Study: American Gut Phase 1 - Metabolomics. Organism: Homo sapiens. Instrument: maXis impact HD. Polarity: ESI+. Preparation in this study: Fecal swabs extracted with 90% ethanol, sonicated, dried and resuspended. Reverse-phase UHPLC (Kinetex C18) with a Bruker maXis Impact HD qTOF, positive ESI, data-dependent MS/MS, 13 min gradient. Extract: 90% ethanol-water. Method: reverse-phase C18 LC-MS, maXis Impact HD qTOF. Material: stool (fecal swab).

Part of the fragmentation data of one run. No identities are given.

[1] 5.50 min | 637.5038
m=102.0666 i=7
m=133.0863 i=13
m=191.1796 i=9
m=209.1920 i=18
m=227.2017 i=78
m=228.2064 i=9
m=245.2115 i=15
m=357.2787 i=100
m=358.2829 i=36
m=375.2861 i=12

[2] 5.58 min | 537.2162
m=133.0857 i=16
m=139.0385 i=9
m=183.0584 i=10
m=280.1495 i=12
m=311.1114 i=11
m=399.2906 i=12
m=417.3019 i=13
m=487.2322 i=12
m=535.3033 i=12
m=537.2220 i=100

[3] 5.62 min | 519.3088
m=183.1233 i=17
m=202.0236 i=21
m=252.2703 i=25
m=264.2350 i=17
m=264.2693 i=100
m=282.2858 i=19
m=484.3045 i=16
m=501.2991 i=69
m=502.3032 i=42
m=517.3564 i=27

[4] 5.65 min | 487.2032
m=250.0987 i=32
m=310.1235 i=32
m=313.2771 i=13
m=352.1701 i=51
m=353.1749 i=23
m=378.1517 i=72
m=379.1577 i=27
m=401.1685 i=12
m=419.1820 i=31
m=487.2009 i=100

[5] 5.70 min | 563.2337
m=133.0882 i=11
m=145.0781 i=15
m=155.0993 i=12
m=177.1107 i=12
m=208.1141 i=11
m=221.1541 i=14
m=250.1023 i=19
m=397.2480 i=12
m=561.3206 i=12
m=563.2344 i=100

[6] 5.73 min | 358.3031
m=85.0273 i=100
m=93.0681 i=35
m=132.1028 i=28
m=144.1006 i=58
m=299.2217 i=47
m=340.2828 i=88
m=341.1609 i=23
m=341.2611 i=30
m=341.2871 i=59
m=356.2807 i=27

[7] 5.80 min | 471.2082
m=155.0105 i=27
m=229.0496 i=14
m=250.1057 i=22
m=292.1173 i=16
m=310.1232 i=62
m=352.1754 i=83
m=353.1728 i=25
m=378.1498 i=74
m=379.1567 i=21
m=471.2125 i=100

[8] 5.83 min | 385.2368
m=84.0810 i=8
m=88.0422 i=5
m=179.1438 i=4
m=215.1810 i=4
m=216.1864 i=4
m=287.1560 i=6
m=323.6598 i=4
m=367.3501 i=4
m=383.1632 i=4
m=385.2347 i=100

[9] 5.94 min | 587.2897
m=171.1130 i=13
m=180.1023 i=29
m=289.1921 i=16
m=299.1377 i=100
m=300.1424 i=46
m=301.1526 i=67
m=441.1825 i=14
m=464.2229 i=31
m=465.2128 i=14
m=587.2906 i=45

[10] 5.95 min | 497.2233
m=238.1031 i=22
m=250.1032 i=19
m=337.1495 i=21
m=344.1056 i=22
m=378.1923 i=33
m=379.1895 i=22
m=404.1719 i=40
m=441.3387 i=17
m=459.3511 i=21
m=497.2270 i=100

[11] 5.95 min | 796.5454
m=124.0823 i=8
m=146.0959 i=6
m=157.1079 i=6
m=177.1124 i=8
m=221.1405 i=6
m=309.1709 i=6
m=313.2765 i=8
m=659.1180 i=6
m=793.4343 i=7
m=796.5491 i=100

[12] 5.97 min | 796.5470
m=89.0587 i=10
m=246.8271 i=9
m=299.1325 i=15
m=301.1542 i=9
m=424.1645 i=9
m=792.5705 i=11
m=793.5739 i=11
m=793.5953 i=14
m=794.8686 i=9
m=796.5490 i=100

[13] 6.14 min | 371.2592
m=85.0327 i=6
m=105.0490 i=6
m=106.0535 i=7
m=121.0637 i=25
m=137.0953 i=6
m=199.1480 i=12
m=310.2770 i=9
m=353.3261 i=6
m=369.2363 i=25
m=371.2620 i=100

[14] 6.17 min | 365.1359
m=81.0323 i=7
m=115.0772 i=5
m=135.1186 i=13
m=147.0902 i=6
m=147.1109 i=8
m=156.0722 i=10
m=225.1017 i=6
m=239.1178 i=6
m=317.7073 i=9
m=365.1384 i=100

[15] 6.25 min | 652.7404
m=89.0579 i=41
m=124.0821 i=43
m=133.0858 i=100
m=144.0775 i=40
m=177.1120 i=78
m=645.0696 i=28
m=650.4134 i=28
m=650.7495 i=50
m=651.0784 i=38
m=652.7374 i=90

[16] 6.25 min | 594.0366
m=89.0586 i=82
m=127.1502 i=32
m=133.0844 i=100
m=166.0886 i=38
m=177.1136 i=81
m=221.1386 i=35
m=247.2054 i=44
m=301.1544 i=99
m=303.1717 i=40
m=592.0455 i=51

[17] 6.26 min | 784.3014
m=286.1331 i=35
m=299.1395 i=100
m=300.1429 i=14
m=468.1559 i=42
m=480.1632 i=12
m=498.1731 i=19
m=584.2632 i=45
m=585.2651 i=20
m=723.3505 i=13
m=766.2822 i=11

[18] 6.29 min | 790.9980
m=89.0587 i=35
m=133.0847 i=37
m=147.0775 i=13
m=177.1089 i=13
m=247.2074 i=20
m=291.2317 i=12
m=451.2290 i=13
m=788.5192 i=49
m=789.0251 i=51
m=790.9944 i=100

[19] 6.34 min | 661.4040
m=89.0590 i=9
m=133.0868 i=17
m=177.1104 i=12
m=221.1405 i=10
m=247.2059 i=8
m=650.4100 i=6
m=650.9156 i=9
m=658.9213 i=46
m=659.4190 i=42
m=661.3979 i=100

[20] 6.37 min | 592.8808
m=89.0586 i=63
m=133.0863 i=64
m=165.0866 i=24
m=177.1115 i=46
m=180.1048 i=25
m=247.2060 i=29
m=299.1369 i=45
m=300.1404 i=44
m=584.3594 i=31
m=592.8768 i=100

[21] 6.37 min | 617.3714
m=243.9405 i=51
m=245.9373 i=69
m=247.9320 i=41
m=269.9373 i=42
m=331.9556 i=48
m=393.9687 i=42
m=475.9979 i=50
m=477.9975 i=40
m=540.0059 i=81
m=617.3713 i=100

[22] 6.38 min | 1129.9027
m=163.1478 i=6
m=195.1367 i=9
m=323.2740 i=7
m=341.2823 i=12
m=359.2949 i=100
m=360.2991 i=29
m=735.5891 i=9
m=753.6022 i=38
m=754.6035 i=19
m=755.6116 i=7

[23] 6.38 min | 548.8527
m=85.1002 i=51
m=89.0583 i=46
m=121.0639 i=78
m=133.0860 i=100
m=177.1159 i=54
m=188.1004 i=42
m=232.1307 i=46
m=247.2067 i=43
m=540.8533 i=66
m=548.8477 i=90

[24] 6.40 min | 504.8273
m=85.1018 i=27
m=89.0583 i=100
m=127.1497 i=26
m=133.0849 i=59
m=177.1086 i=30
m=188.1009 i=40
m=232.1297 i=26
m=291.2275 i=33
m=433.7440 i=29
m=502.3528 i=46

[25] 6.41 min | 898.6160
m=119.0812 i=14
m=133.0869 i=35
m=135.1202 i=12
m=166.1301 i=22
m=247.2057 i=28
m=291.2307 i=12
m=817.4793 i=14
m=895.5009 i=19
m=895.9246 i=11
m=898.6044 i=100

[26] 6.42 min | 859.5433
m=89.0594 i=4
m=133.0809 i=4
m=139.0734 i=2
m=227.1202 i=2
m=309.1851 i=2
m=344.2216 i=3
m=773.4274 i=5
m=855.5847 i=6
m=856.6023 i=6
m=859.5397 i=100

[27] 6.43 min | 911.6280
m=87.0437 i=5
m=89.0557 i=6
m=133.0906 i=7
m=164.1026 i=6
m=236.1284 i=6
m=907.6984 i=6
m=908.5751 i=9
m=909.4457 i=7
m=909.5800 i=6
m=911.6302 i=100

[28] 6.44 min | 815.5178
m=89.0598 i=7
m=90.0632 i=4
m=287.1475 i=3
m=299.1353 i=3
m=517.2189 i=3
m=551.3055 i=3
m=811.5645 i=4
m=812.4802 i=3
m=813.5101 i=3
m=815.5128 i=100

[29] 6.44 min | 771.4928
m=89.0615 i=3
m=133.0844 i=3
m=144.0769 i=3
m=159.1185 i=3
m=175.0985 i=3
m=188.1083 i=3
m=299.1368 i=2
m=767.5408 i=5
m=768.5552 i=3
m=771.4868 i=100

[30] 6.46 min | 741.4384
m=89.0587 i=14
m=133.0881 i=6
m=141.0900 i=4
m=221.1400 i=5
m=683.4299 i=9
m=737.4967 i=6
m=738.3791 i=6
m=738.4905 i=5
m=739.3877 i=6
m=741.4396 i=100

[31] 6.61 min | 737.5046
m=89.0582 i=2
m=133.0881 i=2
m=137.1075 i=1
m=168.1064 i=2
m=177.1118 i=1
m=733.5477 i=2
m=734.5505 i=2
m=735.4364 i=2
m=735.5640 i=1
m=737.5045 i=100

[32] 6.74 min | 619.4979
m=245.9368 i=10
m=321.2404 i=100
m=322.2436 i=21
m=331.9534 i=8
m=393.9700 i=11
m=455.9888 i=7
m=475.9926 i=7
m=477.9911 i=9
m=540.0044 i=15
m=558.0198 i=7

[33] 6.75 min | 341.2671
m=83.0832 i=14
m=91.0478 i=6
m=97.0962 i=6
m=147.1204 i=6
m=163.1395 i=9
m=165.1260 i=7
m=209.1942 i=6
m=287.2556 i=7
m=323.2890 i=25
m=341.2668 i=100

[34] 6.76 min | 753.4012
m=89.0611 i=19
m=133.0852 i=22
m=168.1089 i=23
m=177.1108 i=32
m=221.1382 i=24
m=299.1439 i=18
m=693.3842 i=18
m=751.4113 i=41
m=751.5177 i=41
m=753.4026 i=100

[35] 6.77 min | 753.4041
m=87.0403 i=19
m=89.0607 i=54
m=99.0796 i=30
m=133.0828 i=28
m=177.1149 i=24
m=574.3541 i=18
m=693.3772 i=25
m=751.4153 i=32
m=751.5217 i=61
m=753.4037 i=100

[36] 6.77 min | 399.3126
m=130.0513 i=5
m=135.9742 i=8
m=148.0617 i=6
m=195.0458 i=6
m=255.2319 i=7
m=343.3260 i=8
m=353.3601 i=7
m=368.1849 i=5
m=383.3321 i=9
m=399.3094 i=100

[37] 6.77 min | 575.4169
m=133.0874 i=9
m=144.0809 i=6
m=299.2388 i=6
m=353.1959 i=11
m=474.3727 i=5
m=490.4418 i=6
m=525.2775 i=6
m=561.6502 i=6
m=572.3502 i=6
m=575.4158 i=100

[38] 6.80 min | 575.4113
m=87.0427 i=12
m=89.0621 i=15
m=163.1464 i=8
m=259.2394 i=17
m=279.2083 i=7
m=287.1891 i=8
m=417.2250 i=7
m=459.3096 i=9
m=483.2675 i=7
m=575.4155 i=100

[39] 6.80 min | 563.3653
m=90.0669 i=12
m=133.0854 i=17
m=165.0917 i=13
m=177.1168 i=24
m=299.1301 i=14
m=377.2109 i=14
m=445.3721 i=14
m=552.3735 i=15
m=561.3936 i=27
m=563.3600 i=100

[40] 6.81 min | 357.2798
m=81.0709 i=13
m=135.1132 i=14
m=147.1445 i=14
m=201.1717 i=18
m=215.1782 i=27
m=243.2138 i=31
m=314.2981 i=12
m=332.3079 i=15
m=355.2785 i=37
m=357.2801 i=100

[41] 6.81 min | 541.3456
m=89.0589 i=14
m=133.0867 i=28
m=177.1157 i=10
m=188.1006 i=16
m=254.1354 i=9
m=347.6889 i=8
m=530.8611 i=19
m=538.8671 i=15
m=539.3587 i=16
m=541.3399 i=100

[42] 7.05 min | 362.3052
m=93.0739 i=7
m=120.0787 i=7
m=121.0661 i=72
m=126.0334 i=10
m=138.0917 i=26
m=149.0605 i=7
m=196.1330 i=6
m=251.0600 i=6
m=255.2340 i=6
m=362.3022 i=100

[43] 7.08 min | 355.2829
m=75.0238 i=4
m=77.0052 i=7
m=86.0981 i=5
m=95.0133 i=6
m=117.0731 i=4
m=132.1029 i=5
m=135.1136 i=4
m=331.3016 i=12
m=333.3110 i=5
m=355.2834 i=100

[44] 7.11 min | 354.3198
m=77.0050 i=81
m=85.0451 i=58
m=117.0708 i=70
m=118.0665 i=53
m=131.0888 i=81
m=145.0996 i=53
m=147.1181 i=53
m=151.1426 i=63
m=214.1669 i=58
m=331.2990 i=100

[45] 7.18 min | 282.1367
m=171.9323 i=10
m=221.0576 i=9
m=222.1139 i=21
m=231.1224 i=27
m=241.1255 i=12
m=243.1178 i=34
m=252.1259 i=100
m=253.1288 i=13
m=264.1236 i=26
m=282.1391 i=38

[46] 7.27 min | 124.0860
m=123.0127 i=2
m=123.0926 i=13
m=123.1152 i=3
m=124.0380 i=11
m=124.0863 i=100

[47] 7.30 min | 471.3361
m=95.0830 i=4
m=109.1040 i=3
m=118.0910 i=4
m=123.0293 i=4
m=133.0852 i=3
m=181.0862 i=6
m=414.3299 i=4
m=434.2522 i=3
m=468.4340 i=3
m=471.3297 i=100

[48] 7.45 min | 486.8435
m=89.0616 i=57
m=133.0861 i=64
m=166.0901 i=48
m=232.1257 i=45
m=315.7375 i=42
m=373.2099 i=83
m=478.3263 i=100
m=484.3810 i=43
m=484.4109 i=42
m=486.8436 i=43

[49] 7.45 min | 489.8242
m=89.0598 i=17
m=133.0835 i=14
m=178.0957 i=10
m=199.1292 i=12
m=340.2267 i=11
m=373.2155 i=18
m=373.7123 i=10
m=419.7378 i=10
m=478.3486 i=11
m=489.8231 i=100

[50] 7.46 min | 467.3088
m=89.0605 i=12
m=160.0956 i=7
m=177.1109 i=12
m=188.1039 i=9
m=205.1019 i=8
m=232.1294 i=8
m=456.3174 i=8
m=456.8195 i=5
m=465.3139 i=6
m=467.3091 i=100

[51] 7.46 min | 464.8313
m=89.0588 i=100
m=126.0260 i=62
m=133.0840 i=77
m=166.0891 i=60
m=177.1093 i=88
m=232.1191 i=61
m=232.1544 i=56
m=351.2044 i=49
m=351.7174 i=49
m=427.3620 i=47

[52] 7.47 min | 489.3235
m=99.1176 i=6
m=115.9798 i=7
m=144.0775 i=6
m=232.1228 i=6
m=321.1666 i=8
m=333.2097 i=7
m=399.3394 i=6
m=487.3110 i=7
m=487.3433 i=13
m=489.3254 i=100

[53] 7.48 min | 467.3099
m=89.0607 i=16
m=133.0261 i=6
m=188.0682 i=10
m=334.1816 i=6
m=351.2173 i=9
m=428.3616 i=11
m=450.1947 i=7
m=464.2882 i=6
m=465.3295 i=6
m=467.3107 i=100

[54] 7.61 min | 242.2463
m=85.0977 i=6
m=111.1188 i=4
m=224.1191 i=4
m=225.1066 i=7
m=225.8890 i=5
m=242.2481 i=100

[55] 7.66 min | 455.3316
m=98.9839 i=1
m=173.0203 i=8
m=282.2826 i=1
m=285.2705 i=1
m=384.0042 i=1
m=452.3159 i=4
m=452.7869 i=1
m=453.3177 i=6
m=453.3648 i=2
m=455.3332 i=100

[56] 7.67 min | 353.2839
m=117.0694 i=2
m=131.0927 i=5
m=147.0725 i=3
m=208.2206 i=3
m=313.2907 i=7
m=331.3087 i=8
m=332.3050 i=3
m=337.3085 i=3
m=351.2870 i=100
m=353.2830 i=20

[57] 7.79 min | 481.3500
m=84.0798 i=5
m=138.0868 i=5
m=240.1619 i=6
m=245.1916 i=5
m=463.2412 i=6
m=464.2905 i=6
m=473.6699 i=6
m=478.3679 i=23
m=479.3774 i=10
m=481.3539 i=100

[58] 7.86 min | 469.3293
m=93.0423 i=4
m=163.1461 i=3
m=187.0378 i=43
m=188.0368 i=4
m=285.0824 i=3
m=466.3137 i=3
m=466.5398 i=7
m=467.3242 i=3
m=467.5376 i=3
m=469.3321 i=100

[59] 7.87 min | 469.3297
m=116.0725 i=2
m=124.1200 i=2
m=187.0355 i=59
m=188.0374 i=11
m=305.2802 i=3
m=420.8245 i=2
m=466.3940 i=3
m=467.3021 i=2
m=467.3831 i=2
m=469.3296 i=100

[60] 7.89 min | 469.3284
m=187.0364 i=66
m=188.0420 i=6
m=189.0142 i=2
m=189.0468 i=3
m=305.2820 i=4
m=320.1251 i=3
m=451.3192 i=2
m=467.2378 i=4
m=467.3771 i=4
m=469.3287 i=100

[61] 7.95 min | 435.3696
m=98.9846 i=100
m=150.0682 i=6
m=151.0748 i=20
m=152.0780 i=11
m=165.0894 i=6
m=191.1071 i=8
m=205.1295 i=6
m=415.3459 i=6
m=433.2965 i=9
m=433.3651 i=9

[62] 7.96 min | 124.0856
m=121.9942 i=2
m=124.0867 i=100

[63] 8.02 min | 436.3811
m=89.0548 i=5
m=98.9830 i=100
m=116.9943 i=16
m=138.9810 i=6
m=151.0748 i=7
m=152.0760 i=4
m=154.1231 i=18
m=375.3518 i=7
m=434.3828 i=5
m=436.3758 i=5

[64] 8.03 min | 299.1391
m=102.0902 i=11
m=145.1406 i=9
m=171.2053 i=7
m=210.0955 i=11
m=211.1246 i=9
m=257.2512 i=8
m=259.8717 i=8
m=271.1511 i=12
m=285.1241 i=11
m=299.1389 i=100

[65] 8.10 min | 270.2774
m=84.0794 i=9
m=86.1061 i=11
m=148.0870 i=6
m=177.8905 i=5
m=186.0437 i=7
m=230.1136 i=7
m=268.2745 i=9
m=270.2799 i=100

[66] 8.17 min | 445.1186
m=121.1005 i=4
m=165.0904 i=100
m=166.0944 i=6
m=191.1067 i=5
m=205.1208 i=11
m=359.0260 i=5
m=427.3570 i=41
m=428.3619 i=26
m=429.0865 i=5
m=429.3650 i=4

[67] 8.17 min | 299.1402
m=185.1120 i=46
m=195.0513 i=41
m=209.1375 i=40
m=212.0916 i=41
m=212.1258 i=100
m=225.0986 i=43
m=256.1416 i=46
m=257.1268 i=54
m=271.1487 i=53
m=288.0627 i=54

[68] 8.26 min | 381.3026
m=128.1050 i=5
m=141.1559 i=3
m=164.0741 i=3
m=183.0653 i=3
m=184.0721 i=14
m=207.1750 i=3
m=308.2580 i=5
m=345.3602 i=4
m=365.3181 i=4
m=381.3042 i=100

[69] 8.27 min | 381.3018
m=110.1029 i=4
m=114.0890 i=4
m=125.1299 i=4
m=165.1688 i=5
m=175.1139 i=4
m=184.0776 i=9
m=214.1110 i=5
m=277.2887 i=6
m=335.2804 i=5
m=381.3011 i=100

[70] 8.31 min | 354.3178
m=75.0267 i=9
m=111.0634 i=11
m=146.1018 i=9
m=147.0836 i=12
m=313.2985 i=11
m=331.3027 i=100
m=332.3085 i=10
m=349.3144 i=14
m=352.3620 i=11
m=354.3207 i=66

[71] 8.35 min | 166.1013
m=107.0628 i=6
m=124.0865 i=59
m=125.0751 i=8
m=142.9744 i=6
m=148.0824 i=7
m=166.0976 i=100

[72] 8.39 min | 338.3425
m=97.0989 i=10
m=113.0968 i=6
m=140.9562 i=7
m=192.0904 i=6
m=283.2845 i=7
m=290.8862 i=6
m=303.2981 i=7
m=321.3187 i=8
m=336.3299 i=8
m=338.3388 i=100

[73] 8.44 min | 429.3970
m=109.1004 i=100
m=110.1032 i=8
m=127.1109 i=28
m=191.1119 i=5
m=197.0132 i=6
m=223.2043 i=5
m=267.2499 i=7
m=393.3719 i=15
m=394.3753 i=6
m=427.3052 i=9

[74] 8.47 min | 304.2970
m=80.0487 i=7
m=301.7109 i=2
m=302.0740 i=2
m=304.2996 i=100

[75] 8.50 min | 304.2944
m=80.0481 i=76
m=91.0540 i=82
m=129.9546 i=74
m=187.1202 i=97
m=244.1261 i=88
m=263.8267 i=65
m=272.7279 i=100
m=286.0740 i=68

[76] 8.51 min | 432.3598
m=98.9839 i=98
m=116.9935 i=17
m=151.0743 i=20
m=152.0832 i=12
m=164.0826 i=24
m=189.0924 i=14
m=191.1062 i=100
m=414.3477 i=13
m=430.3753 i=17
m=432.3599 i=86

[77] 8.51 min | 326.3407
m=123.1125 i=28
m=125.1016 i=51
m=125.1322 i=27
m=155.0483 i=25
m=186.2159 i=25
m=190.9074 i=41
m=209.1210 i=31
m=284.2908 i=100
m=285.3000 i=24
m=290.0992 i=24

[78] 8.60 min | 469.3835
m=121.0579 i=4
m=165.0890 i=3
m=232.8247 i=3
m=323.2760 i=4
m=466.4984 i=12
m=466.5325 i=10
m=467.3125 i=5
m=467.5052 i=9
m=467.5293 i=7
m=469.3869 i=100

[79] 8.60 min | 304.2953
m=80.0492 i=7
m=133.0882 i=2
m=166.0477 i=2
m=199.1710 i=2
m=203.1404 i=2
m=212.1239 i=2
m=287.2447 i=2
m=302.3016 i=2
m=304.2997 i=100

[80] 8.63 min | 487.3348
m=85.0991 i=14
m=166.0827 i=11
m=187.1452 i=10
m=229.1041 i=13
m=263.0833 i=30
m=319.1476 i=48
m=375.2100 i=100
m=376.2166 i=13
m=431.2714 i=33
m=487.3282 i=52

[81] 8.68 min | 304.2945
m=80.0489 i=100
m=81.0683 i=23
m=180.0981 i=11
m=200.1716 i=18
m=212.2406 i=38
m=223.1118 i=22
m=265.2143 i=21
m=302.1633 i=13

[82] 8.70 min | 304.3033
m=80.0490 i=100
m=205.8954 i=13
m=302.3028 i=22

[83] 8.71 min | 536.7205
m=81.0284 i=20
m=87.0410 i=15
m=175.1310 i=25
m=186.1245 i=19
m=225.0383 i=13
m=282.2788 i=100
m=285.0095 i=14
m=299.3043 i=16
m=339.3224 i=23
m=340.3251 i=14

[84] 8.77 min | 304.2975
m=80.0460 i=8
m=82.0581 i=2
m=146.0627 i=2
m=180.1049 i=2
m=199.1626 i=2
m=212.2311 i=1
m=252.9902 i=2
m=253.7915 i=4
m=284.6999 i=4
m=304.2996 i=100

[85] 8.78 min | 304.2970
m=80.0495 i=5
m=137.8405 i=2
m=150.0556 i=2
m=198.9636 i=2
m=213.0622 i=2
m=245.9396 i=2
m=247.1421 i=3
m=265.0704 i=2
m=302.3308 i=2
m=304.3004 i=100

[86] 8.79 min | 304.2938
m=80.0486 i=100
m=87.0480 i=39
m=93.0709 i=34
m=113.0582 i=21
m=129.0513 i=31
m=180.1051 i=47
m=205.0927 i=28
m=258.1072 i=28
m=260.8853 i=25
m=287.0561 i=22

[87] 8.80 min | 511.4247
m=234.1428 i=7
m=256.2586 i=12
m=328.1941 i=7
m=508.4317 i=12
m=508.5463 i=29
m=509.1972 i=7
m=509.4564 i=11
m=509.4967 i=10
m=509.5451 i=14
m=511.4272 i=100

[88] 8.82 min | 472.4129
m=109.1011 i=7
m=147.0242 i=7
m=171.0086 i=9
m=175.1328 i=10
m=207.0689 i=10
m=425.3692 i=7
m=469.3224 i=8
m=469.3819 i=12
m=469.4271 i=10
m=472.4142 i=100

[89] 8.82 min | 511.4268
m=87.0412 i=7
m=143.0664 i=8
m=165.0941 i=7
m=253.2303 i=9
m=254.2455 i=10
m=284.2860 i=8
m=309.2738 i=7
m=508.5475 i=49
m=509.5547 i=20
m=511.4278 i=100

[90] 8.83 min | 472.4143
m=98.9839 i=5
m=125.0600 i=4
m=168.1363 i=7
m=215.1490 i=4
m=229.0658 i=5
m=431.3640 i=5
m=433.3000 i=5
m=454.3937 i=4
m=455.4113 i=6
m=472.4153 i=100

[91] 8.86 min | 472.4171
m=93.0723 i=5
m=98.0601 i=4
m=162.9058 i=4
m=182.1539 i=4
m=257.1924 i=5
m=325.2847 i=4
m=424.3358 i=6
m=444.3945 i=4
m=454.4017 i=7
m=472.4156 i=100

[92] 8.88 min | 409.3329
m=98.9829 i=24
m=130.0666 i=4
m=163.0736 i=5
m=167.0718 i=5
m=170.0597 i=5
m=184.0765 i=9
m=239.1349 i=4
m=351.1706 i=4
m=407.3300 i=5
m=409.3339 i=100

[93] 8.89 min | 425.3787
m=90.0548 i=15
m=95.0843 i=13
m=109.1004 i=11
m=135.1165 i=10
m=163.1458 i=10
m=194.1051 i=10
m=205.2064 i=14
m=219.1816 i=10
m=231.2158 i=13
m=425.3797 i=100

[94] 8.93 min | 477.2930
m=98.9835 i=100
m=121.0101 i=11
m=187.1230 i=10
m=203.1072 i=10
m=365.1677 i=36
m=405.2547 i=12
m=425.3518 i=10
m=431.3592 i=12
m=435.3148 i=10
m=435.3777 i=15

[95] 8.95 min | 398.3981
m=89.0593 i=7
m=97.0634 i=8
m=128.0663 i=7
m=167.1450 i=7
m=254.1945 i=7
m=304.7319 i=7
m=380.3855 i=14
m=381.3618 i=10
m=396.4528 i=9
m=398.4038 i=100

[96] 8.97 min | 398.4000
m=133.0874 i=4
m=163.0826 i=5
m=243.1842 i=5
m=273.0998 i=7
m=296.0927 i=6
m=312.2312 i=5
m=378.1947 i=5
m=382.3761 i=5
m=396.3559 i=5
m=398.4023 i=100

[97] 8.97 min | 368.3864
m=83.0894 i=19
m=103.0380 i=7
m=112.0817 i=8
m=142.1191 i=9
m=144.1366 i=18
m=153.0668 i=7
m=284.2390 i=14
m=349.3168 i=12
m=366.3688 i=13
m=368.3862 i=100

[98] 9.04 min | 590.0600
m=81.0307 i=14
m=117.0908 i=26
m=186.1304 i=21
m=215.1451 i=25
m=266.2924 i=13
m=309.2350 i=13
m=310.3086 i=48
m=327.3316 i=18
m=587.5402 i=38
m=590.0670 i=100

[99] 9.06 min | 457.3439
m=190.9067 i=6
m=305.2568 i=5
m=335.2904 i=6
m=352.3144 i=5
m=384.3612 i=7
m=436.3999 i=6
m=455.3351 i=10
m=455.3991 i=5
m=457.3421 i=100

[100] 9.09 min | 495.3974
m=98.9842 i=100
m=116.9918 i=14
m=203.1283 i=9
m=236.2359 i=8
m=267.1698 i=15
m=435.3558 i=26
m=436.3675 i=13
m=437.3754 i=8
m=453.3438 i=9
m=457.3424 i=15
